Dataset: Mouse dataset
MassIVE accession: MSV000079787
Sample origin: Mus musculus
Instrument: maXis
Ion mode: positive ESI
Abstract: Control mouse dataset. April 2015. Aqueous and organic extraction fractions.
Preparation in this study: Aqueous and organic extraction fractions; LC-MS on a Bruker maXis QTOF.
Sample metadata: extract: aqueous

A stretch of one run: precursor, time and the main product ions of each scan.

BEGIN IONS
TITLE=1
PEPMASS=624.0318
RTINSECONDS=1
393.9713 3
415.9714 2
455.9881 2
475.9922 3
477.9877 5
540.0043 12
558.0170 4
622.0284 100
624.0305 2
END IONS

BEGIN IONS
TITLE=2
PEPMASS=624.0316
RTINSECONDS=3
393.9694 3
455.9851 2
475.9935 2
477.9877 5
540.0038 11
558.0129 4
622.0275 100
624.0330 3
END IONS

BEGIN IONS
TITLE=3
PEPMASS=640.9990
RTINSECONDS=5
252.9353 57
290.9944 53
311.9457 59
319.3248 62
333.0258 71
396.8802 52
410.0680 61
414.9185 58
434.8130 53
436.3623 60
445.9472 65
450.6667 68
457.9800 58
478.0338 60
495.0009 59
514.9857 60
522.8697 62
572.4736 54
602.0319 99
603.0306 100
604.1030 59
622.0171 68
END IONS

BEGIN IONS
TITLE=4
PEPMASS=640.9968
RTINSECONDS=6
248.9818 21
294.9425 16
316.8792 17
320.9059 16
322.8626 18
330.9299 16
394.9438 15
408.3329 20
419.1983 16
429.3935 24
471.3735 15
486.8683 22
508.8932 16
514.4395 17
539.9958 16
552.1248 16
561.9843 22
583.0216 18
602.0161 100
619.9575 15
622.0243 16
633.4384 18
END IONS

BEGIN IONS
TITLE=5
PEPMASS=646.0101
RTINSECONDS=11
210.9678 10
280.8586 7
288.8934 8
329.1764 8
354.8851 7
403.3574 6
408.9324 6
421.0422 9
426.9146 9
454.8763 6
458.8665 7
460.8211 7
463.5038 6
475.4962 8
479.9069 8
482.8674 6
487.5626 11
516.8574 7
522.4058 6
551.8444 9
635.8702 7
644.0101 100
END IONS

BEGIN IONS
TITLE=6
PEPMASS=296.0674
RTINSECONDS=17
52.9814 5
104.1074 100
105.1088 9
110.0813 7
120.0856 7
125.0034 6
125.0688 9
132.0736 7
136.0795 6
146.9834 6
149.0049 6
166.0105 6
176.0780 6
181.9789 7
184.0717 6
193.8258 6
203.0544 9
236.9919 38
237.0333 7
238.0007 7
238.9908 10
296.0654 23
END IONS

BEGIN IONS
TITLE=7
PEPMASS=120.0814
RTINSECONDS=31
48.9787 3
58.9820 4
75.9968 3
78.0369 3
91.0515 13
92.0551 9
93.0548 3
93.0699 3
94.0704 4
101.0386 2
102.0458 15
103.0527 100
104.0554 11
105.0548 3
117.0550 3
117.0698 3
118.0655 16
118.0844 11
120.0799 19
END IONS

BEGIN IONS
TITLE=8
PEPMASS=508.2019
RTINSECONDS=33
103.0524 4
107.0483 2
115.0384 2
120.0802 100
121.0831 9
131.0478 6
149.0595 10
163.9731 3
166.0857 84
167.0889 19
365.1003 3
381.0772 2
END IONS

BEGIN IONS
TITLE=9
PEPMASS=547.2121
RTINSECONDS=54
118.0617 3
144.0808 4
146.0594 14
159.0902 6
160.0755 2
160.0977 2
170.0565 3
188.0697 100
189.0717 14
205.0963 29
206.0983 6
365.1054 7
END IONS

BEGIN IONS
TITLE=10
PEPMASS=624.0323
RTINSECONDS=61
393.9707 4
415.9724 2
455.9873 3
475.9933 3
477.9876 5
540.0048 13
541.0063 2
558.0153 4
622.0281 100
624.0304 3
END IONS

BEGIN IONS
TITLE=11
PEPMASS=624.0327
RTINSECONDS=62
393.9681 3
455.9865 2
475.9908 4
477.9872 5
540.0045 13
558.0166 4
622.0280 100
624.0318 3
END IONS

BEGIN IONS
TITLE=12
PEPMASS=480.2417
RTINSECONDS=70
103.0509 18
120.0797 24
147.0798 18
154.9387 18
177.0652 18
195.1125 23
201.0589 17
257.1274 17
269.9301 17
272.0893 18
321.1268 18
322.1262 17
338.0200 19
351.9740 17
363.2094 21
384.1380 18
427.7371 19
436.2152 44
437.1649 17
462.2121 19
475.2141 18
480.2416 100
END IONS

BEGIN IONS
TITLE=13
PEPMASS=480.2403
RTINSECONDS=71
115.0510 10
136.0629 11
136.9329 11
166.0914 14
184.1103 10
226.0875 11
245.0249 12
253.0836 13
294.1764 18
305.1010 11
308.1503 15
315.1631 13
329.1472 12
335.3613 11
344.1285 13
347.2127 15
354.1278 14
391.1636 11
436.2130 43
437.2231 20
465.2832 13
480.2421 100
END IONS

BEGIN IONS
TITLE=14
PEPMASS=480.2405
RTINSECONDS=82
120.0867 23
129.1011 19
136.0753 17
166.0930 18
181.1250 15
183.1072 15
201.0092 17
228.0429 15
242.1920 16
262.1719 15
266.1140 27
267.1092 20
318.3972 15
327.1212 16
336.0908 17
381.1753 15
419.1778 20
424.8484 15
436.2099 33
437.2191 17
463.2286 15
480.2416 100
END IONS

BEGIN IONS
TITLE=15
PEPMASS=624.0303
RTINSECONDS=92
393.9685 3
455.9856 2
475.9929 4
477.9879 5
540.0046 13
558.0140 4
622.0275 100
624.0315 2
END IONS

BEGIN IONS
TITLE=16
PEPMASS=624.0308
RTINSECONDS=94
393.9688 3
455.9875 2
475.9924 3
477.9870 4
540.0064 13
558.0135 4
622.0285 100
624.0314 2
END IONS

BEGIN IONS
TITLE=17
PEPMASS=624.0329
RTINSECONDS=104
393.9687 3
413.9773 2
455.9866 3
475.9934 2
477.9873 5
540.0050 12
558.0161 4
622.0281 100
624.0312 2
END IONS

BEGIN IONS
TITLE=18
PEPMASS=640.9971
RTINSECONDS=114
98.0599 35
104.0555 43
115.0852 37
136.0590 84
324.1548 38
338.9977 41
373.9709 36
381.9529 39
389.1079 40
393.9900 50
410.4913 42
410.8300 37
426.9349 45
429.4760 41
505.4152 36
507.9911 35
519.9975 37
538.0109 43
542.4453 38
560.2964 47
602.0229 100
633.2730 38
END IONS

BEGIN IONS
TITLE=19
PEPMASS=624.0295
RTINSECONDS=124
393.9689 3
455.9864 2
475.9922 2
477.9881 4
540.0047 12
541.0099 2
558.0153 4
622.0283 100
624.0295 3
END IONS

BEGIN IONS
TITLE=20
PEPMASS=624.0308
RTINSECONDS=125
393.9704 3
455.9858 3
475.9932 4
477.9880 5
540.0047 14
558.0153 5
622.0286 100
624.0327 2
END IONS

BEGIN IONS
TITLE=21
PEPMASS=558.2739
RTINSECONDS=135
157.0940 12
157.1323 15
158.1410 8
173.1290 8
199.1075 25
200.1121 11
227.1011 40
228.0994 14
230.0732 8
258.1114 9
259.0923 46
260.0847 10
277.1001 23
285.9713 8
374.1550 100
375.1529 16
382.8247 9
397.4673 8
425.6653 8
487.2425 9
495.2078 9
553.2430 10
END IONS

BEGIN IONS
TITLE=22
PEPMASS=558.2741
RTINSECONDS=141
126.0529 6
148.0588 13
157.1329 6
159.0877 8
185.1245 6
199.1067 44
200.1098 15
213.0887 11
214.0926 6
227.1016 68
228.1016 11
238.0811 7
239.1848 6
241.0831 16
241.9289 6
259.0899 53
260.0931 7
277.1012 27
288.1446 6
343.6564 6
374.1558 100
375.1555 23
END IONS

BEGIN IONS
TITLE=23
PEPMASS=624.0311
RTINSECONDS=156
393.9710 2
415.9709 2
455.9870 3
475.9923 2
477.9881 4
540.0035 12
558.0128 5
622.0283 100
624.0312 2
END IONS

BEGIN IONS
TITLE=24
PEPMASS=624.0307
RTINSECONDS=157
331.9520 2
393.9704 3
413.9740 2
415.9719 2
455.9865 3
475.9905 3
477.9896 5
540.0050 13
541.0046 2
558.0172 4
622.0292 100
624.0330 3
END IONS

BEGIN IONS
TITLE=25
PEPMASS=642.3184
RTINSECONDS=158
129.1006 48
150.0310 34
171.1470 100
175.1161 50
198.1264 40
201.1154 40
226.0806 37
234.0082 35
244.1318 34
290.0344 37
311.2291 37
327.2055 40
337.1571 49
348.1585 35
429.2497 39
511.9462 52
526.2336 63
527.2065 43
543.2609 43
543.7557 44
601.2644 37
602.0211 35
END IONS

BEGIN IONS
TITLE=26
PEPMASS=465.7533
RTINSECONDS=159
110.0695 100
120.0790 26
129.1022 34
148.0572 27
155.0800 24
157.1040 25
159.0809 24
169.1327 72
185.0532 25
195.0776 24
195.0973 34
197.1271 37
198.1197 25
213.1402 25
229.1112 31
235.1170 32
247.1252 28
269.1604 25
279.1640 59
292.1407 59
389.1938 55
443.2503 26
END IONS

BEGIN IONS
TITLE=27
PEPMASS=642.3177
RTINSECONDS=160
110.0693 52
136.0585 75
171.1499 100
175.1187 50
199.1444 59
230.1064 46
240.1615 51
272.1616 41
348.1611 40
402.2541 40
424.1679 41
429.2251 46
486.2214 55
486.7129 53
486.7432 62
531.1301 44
543.2433 65
543.7546 52
602.0265 75
603.0103 44
606.1005 41
634.6862 42
END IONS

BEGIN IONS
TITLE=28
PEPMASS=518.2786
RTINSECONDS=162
110.0707 18
120.0828 15
129.1001 26
157.1342 34
169.0902 21
175.1171 19
183.1104 19
185.1294 24
199.1081 12
201.1230 76
213.0811 18
219.1335 20
220.1387 12
229.1142 63
237.1230 17
264.1058 12
268.0664 16
298.1641 14
300.1540 100
301.1531 32
316.1511 25
413.2362 16
END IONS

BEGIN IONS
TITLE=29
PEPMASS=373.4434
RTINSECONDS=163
125.9904 42
129.1026 100
130.0632 87
136.0737 47
147.1107 46
159.0924 65
165.0999 39
170.0596 68
187.1072 49
197.0912 43
199.1815 51
201.1250 45
204.1362 43
225.1356 45
226.1181 90
227.0989 44
241.0621 40
244.1324 46
260.1939 39
263.1396 48
315.1606 43
336.6823 40
END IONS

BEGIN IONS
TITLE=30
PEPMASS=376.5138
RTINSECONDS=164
102.0519 42
110.0715 32
120.0810 85
129.1012 100
156.0749 38
156.1153 25
157.0976 27
173.1304 37
184.1033 26
196.1368 41
197.1263 26
209.0944 25
213.0899 28
226.1180 35
231.1050 22
241.0801 21
243.0856 50
243.7588 20
244.0892 20
254.1650 21
261.1531 21
272.1761 27
END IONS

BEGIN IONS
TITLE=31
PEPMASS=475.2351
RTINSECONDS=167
110.0700 60
112.0864 46
129.1018 85
133.0597 68
167.0811 58
168.0843 33
184.1060 62
194.1287 42
216.0935 34
226.0848 34
227.0645 40
244.0925 56
254.1306 36
322.1806 38
323.1396 44
344.1873 53
401.6986 100
402.2061 44
402.7111 42
409.2253 33
417.7244 35
475.2348 93
END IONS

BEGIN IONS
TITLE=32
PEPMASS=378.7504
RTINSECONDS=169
120.0818 14
129.1022 26
136.0731 18
140.0795 12
168.0791 17
172.0869 33
185.1617 16
186.0849 24
186.1258 13
187.1120 15
199.1772 14
200.0824 12
201.1228 22
204.1350 29
243.0857 100
244.0922 24
285.0264 14
294.0751 13
315.1659 26
332.1900 13
359.1323 20
377.1438 25
END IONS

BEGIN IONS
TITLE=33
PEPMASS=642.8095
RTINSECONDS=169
101.0705 76
110.0688 60
129.1001 75
137.0766 75
141.1028 64
171.1470 87
175.1176 63
187.0723 69
191.0958 65
199.1420 89
242.1515 61
251.0998 90
259.0948 61
269.1310 61
272.1354 68
402.2458 100
410.1810 82
434.2033 68
486.7194 59
543.7465 77
602.0157 94
636.3157 68
END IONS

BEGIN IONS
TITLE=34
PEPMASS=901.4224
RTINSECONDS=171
169.1356 26
197.1268 30
198.1303 24
268.1986 20
296.1995 21
385.2419 100
386.2452 35
388.1420 22
499.1789 18
501.1635 18
517.1822 68
518.1905 29
571.2435 27
696.2931 20
713.3061 38
770.3615 17
787.3749 19
795.3566 33
796.3488 25
812.3723 31
813.3704 23
901.4214 81
END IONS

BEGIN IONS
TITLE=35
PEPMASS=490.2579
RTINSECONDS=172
102.0529 29
110.0707 36
119.0489 19
127.0866 29
129.1015 100
136.0749 99
155.0802 28
167.0828 25
173.1276 23
175.1194 40
185.0941 20
205.0960 25
216.1322 37
241.0814 20
245.0760 31
277.1386 32
295.1498 20
303.2118 31
312.1740 24
390.1357 19
423.2461 32
440.2717 41
END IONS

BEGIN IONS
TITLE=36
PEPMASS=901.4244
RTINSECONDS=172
169.1345 22
197.1254 31
198.1249 24
216.0949 22
296.1980 15
385.2427 100
386.2456 25
499.1733 14
500.1653 26
517.1899 18
599.2874 15
614.2391 15
695.2751 14
696.2794 27
713.3069 29
714.3028 14
794.3859 15
795.3717 20
796.3478 15
812.3692 32
813.3887 19
901.4236 79
END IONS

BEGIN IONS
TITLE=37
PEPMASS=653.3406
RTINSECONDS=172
110.0698 18
129.1012 100
136.0740 23
140.0731 29
175.1216 23
185.0932 26
203.0987 20
212.1334 15
216.1329 20
222.1204 18
224.1058 19
230.1128 19
231.0992 32
258.1047 15
369.1843 19
423.2475 16
440.2709 16
447.2619 21
447.7761 21
482.7859 18
539.3343 37
653.3403 27
END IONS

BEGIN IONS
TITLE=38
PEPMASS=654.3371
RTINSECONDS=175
129.1029 100
136.0779 15
148.0751 14
155.0808 19
183.1474 16
187.1063 14
203.1051 20
213.0913 16
213.1222 16
216.1322 20
230.1098 15
240.1321 19
241.0853 18
244.0946 14
245.0769 15
251.1132 19
258.1082 14
332.0280 14
401.2201 16
418.7572 21
442.2283 14
511.7304 15
END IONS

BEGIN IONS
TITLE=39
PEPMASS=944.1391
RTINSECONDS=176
129.1001 34
183.1477 14
240.1321 9
287.1366 10
424.2079 10
434.4398 9
442.2361 10
512.7484 9
523.3207 10
562.7996 9
585.3087 10
604.2548 9
717.3543 9
806.4387 9
817.0665 10
857.4436 10
902.4437 10
908.7975 13
909.1202 16
913.9988 11
938.4601 10
944.1419 100
END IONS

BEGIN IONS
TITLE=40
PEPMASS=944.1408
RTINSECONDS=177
129.1004 31
231.0994 26
443.2271 23
471.7393 19
472.2470 26
562.8105 25
571.8036 22
632.0971 19
717.3325 24
728.1879 20
803.8146 19
830.8782 22
846.7750 19
867.4194 26
877.4195 27
909.4592 21
912.9685 21
920.6561 19
938.1368 25
938.4520 26
942.4063 22
944.1457 100
END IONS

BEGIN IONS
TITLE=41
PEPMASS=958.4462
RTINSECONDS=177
129.1026 16
130.0459 16
189.1252 20
197.1279 48
229.0931 22
268.2024 18
296.1936 20
298.1722 20
324.0823 16
358.1270 32
385.2431 100
386.2450 32
473.1608 25
486.2906 16
557.1841 30
574.2075 49
575.2203 35
627.2460 22
695.2713 18
770.3152 29
869.3898 55
958.4390 44
END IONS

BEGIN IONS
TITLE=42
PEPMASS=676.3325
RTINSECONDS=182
129.1008 61
140.0688 22
183.1478 20
185.0923 30
187.0727 30
203.1017 100
212.1039 22
213.0884 20
216.1342 25
217.0807 21
230.1130 20
231.0975 80
240.1328 31
258.1068 33
313.1860 37
341.1663 27
442.2298 26
464.7186 24
465.2189 25
507.2640 40
589.2398 19
601.2928 30
END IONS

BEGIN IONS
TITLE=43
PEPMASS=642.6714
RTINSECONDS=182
110.0714 16
129.0683 15
129.1012 100
136.0745 20
173.1274 16
185.0910 14
199.1051 42
200.1056 16
201.1209 15
216.1319 49
217.1375 14
227.1014 36
277.1388 15
312.1733 14
390.1612 20
418.7569 19
440.2696 19
447.2653 23
447.7640 14
505.1964 32
539.3386 17
642.6802 17
END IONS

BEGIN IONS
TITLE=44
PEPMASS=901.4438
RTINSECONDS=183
101.0684 15
129.1025 30
187.0709 22
203.1027 39
231.0976 38
240.1380 15
258.1072 16
313.1851 19
314.1842 15
332.1453 15
386.1649 14
464.7190 17
491.2031 16
521.2617 17
589.2486 18
619.2978 15
830.9028 20
831.3774 28
832.3864 16
895.4380 15
896.0992 16
901.4415 100
END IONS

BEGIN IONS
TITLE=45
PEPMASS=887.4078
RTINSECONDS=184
129.1021 28
169.1324 32
197.1274 41
229.0895 56
230.1095 20
314.2070 97
315.2093 22
358.1323 39
415.2540 39
439.1347 21
456.1240 18
473.1665 33
529.1870 23
539.1631 22
556.1950 20
557.1946 24
558.1813 20
574.2034 100
575.2028 29
670.3385 26
770.3312 26
887.4092 60
END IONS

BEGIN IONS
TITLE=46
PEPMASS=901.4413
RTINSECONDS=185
129.1013 16
203.0992 18
212.1011 15
216.1276 19
230.1113 12
231.0970 34
232.1039 11
258.1087 13
258.1454 11
313.1863 18
368.1925 12
369.1366 15
442.2189 15
589.2451 11
619.3037 18
741.8831 14
831.3875 24
831.9101 12
832.3928 21
895.4319 17
895.7744 11
901.4431 100
END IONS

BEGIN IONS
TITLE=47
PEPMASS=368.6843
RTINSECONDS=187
115.0839 17
120.0798 92
121.0846 17
129.0999 29
132.0997 18
140.0826 20
157.1085 28
185.1032 29
191.0351 16
192.0805 20
199.1066 16
217.1353 21
227.1037 17
228.0971 20
247.1058 17
285.9510 18
287.1483 100
288.1512 25
304.1700 37
325.1576 17
341.2371 17
343.1732 16
END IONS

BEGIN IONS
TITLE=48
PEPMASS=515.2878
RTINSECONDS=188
110.0709 73
129.1010 34
148.0599 28
167.0943 19
169.1327 35
171.1480 76
172.1506 20
195.1117 16
197.1275 27
235.1198 20
247.1291 30
252.1345 20
264.1444 25
279.1617 70
292.1381 52
293.1573 24
320.1316 17
361.1953 47
389.1924 100
390.1905 18
416.2175 19
443.2502 19
END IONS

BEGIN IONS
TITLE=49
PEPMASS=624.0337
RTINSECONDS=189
393.9695 2
475.9926 3
477.9890 5
540.0057 12
558.0168 3
622.0291 100
624.0311 3
END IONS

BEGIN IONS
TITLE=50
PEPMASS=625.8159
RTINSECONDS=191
129.1018 10
140.0678 5
155.0817 4
183.1476 5
185.0901 4
203.1014 10
231.0959 16
240.1331 7
258.1028 4
289.1526 4
368.1858 4
393.9745 5
456.2081 4
477.9863 5
478.9903 5
540.0029 9
541.0094 14
558.0191 5
559.0244 4
622.0268 34
623.0297 100
624.0325 25
END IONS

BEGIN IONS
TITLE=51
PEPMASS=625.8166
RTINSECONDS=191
101.0711 4
129.1013 12
140.0691 6
203.1021 11
216.1335 5
230.1117 5
231.0988 6
240.0960 5
240.1341 6
258.1091 6
258.1398 5
442.2289 6
477.9878 6
478.9882 7
540.0031 7
541.0047 14
558.0190 4
559.0162 4
601.2856 4
622.0264 29
623.0316 100
624.0319 20
END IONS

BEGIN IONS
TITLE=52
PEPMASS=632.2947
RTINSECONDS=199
101.0685 36
110.0710 70
111.0699 33
120.0792 94
129.1021 76
147.0763 34
148.0601 90
171.1491 49
173.1291 42
177.1030 60
187.0710 100
198.0838 33
199.1464 79
240.0951 54
257.1180 45
258.1088 51
295.1297 42
297.1670 35
315.1324 59
353.1551 40
379.1966 34
428.2089 38
END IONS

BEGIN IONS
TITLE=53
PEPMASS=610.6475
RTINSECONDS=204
110.0714 33
129.1009 100
155.0794 38
169.0932 46
173.1271 33
198.0873 37
227.0997 33
230.1143 36
232.0738 50
239.1516 42
240.0956 41
240.1370 56
244.0904 41
253.1630 57
260.1951 87
270.1906 39
370.2440 37
399.2315 72
527.2935 70
570.3292 66
598.3265 86
599.3132 34
END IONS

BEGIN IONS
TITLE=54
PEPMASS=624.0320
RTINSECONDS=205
393.9680 3
455.9865 2
475.9936 4
477.9889 5
540.0062 14
558.0156 4
622.0290 100
624.0303 3
END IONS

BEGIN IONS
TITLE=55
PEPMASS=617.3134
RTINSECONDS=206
102.0548 37
110.0714 48
129.1041 70
141.0998 42
159.0747 44
173.0933 39
197.1293 45
198.0867 41
199.1085 51
226.1178 35
230.1131 34
263.1402 36
310.1312 40
332.1283 41
360.1954 35
455.9835 36
475.9851 49
477.9834 55
539.9393 35
540.0027 100
558.0083 84
561.8146 37
END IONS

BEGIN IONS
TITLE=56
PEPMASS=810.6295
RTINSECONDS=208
105.0614 29
110.0692 27
129.1024 44
136.0702 25
139.0844 26
156.0774 56
187.0679 41
216.0989 100
226.1159 31
238.1148 26
240.0952 26
244.0881 29
258.1115 25
288.1159 26
357.1773 29
366.1579 28
388.1286 27
462.2153 28
595.2383 38
599.2814 25
789.0264 27
798.3829 30
END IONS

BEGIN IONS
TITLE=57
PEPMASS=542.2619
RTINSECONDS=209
102.0529 52
110.0710 89
129.1007 100
132.1018 58
136.0745 82
143.1161 32
147.0766 32
157.0948 38
159.0761 100
167.0810 40
171.1082 39
187.0703 63
190.1354 38
213.0872 39
227.1045 33
228.1352 35
254.1580 36
258.1322 32
269.1537 35
341.1616 31
399.6966 32
489.2366 31
END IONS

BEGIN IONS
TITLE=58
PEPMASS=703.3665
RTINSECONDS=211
147.0452 21
173.1252 25
181.0602 20
187.1081 18
197.1257 17
198.1237 20
199.1046 22
201.1235 33
213.1280 17
226.0797 23
226.1168 100
227.1150 19
242.1498 19
243.1327 22
340.1607 28
374.1964 17
390.1751 18
391.1621 19
488.2086 19
505.2398 83
506.2432 34
555.2371 20
END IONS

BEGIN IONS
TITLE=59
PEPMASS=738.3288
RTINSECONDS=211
120.0786 25
136.0728 28
201.0874 81
215.1364 27
216.0999 29
226.1151 24
243.1337 40
244.0885 27
250.1197 35
278.1121 40
293.1138 49
298.1840 28
315.1296 91
316.1280 32
372.1146 28
407.1541 34
409.1755 25
450.2039 100
478.1890 36
609.2396 28
644.0143 45
738.3281 31
END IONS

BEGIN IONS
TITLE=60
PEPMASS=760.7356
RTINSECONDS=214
129.1012 100
130.1031 10
147.1129 10
184.1045 9
209.0932 9
213.0870 31
214.0901 9
226.1172 58
227.0652 7
240.1363 17
242.1827 10
244.1277 21
275.2062 15
276.2116 8
344.1281 12
355.1665 10
373.1698 12
388.2915 9
544.1997 10
585.2582 9
679.3910 8
760.7323 51
END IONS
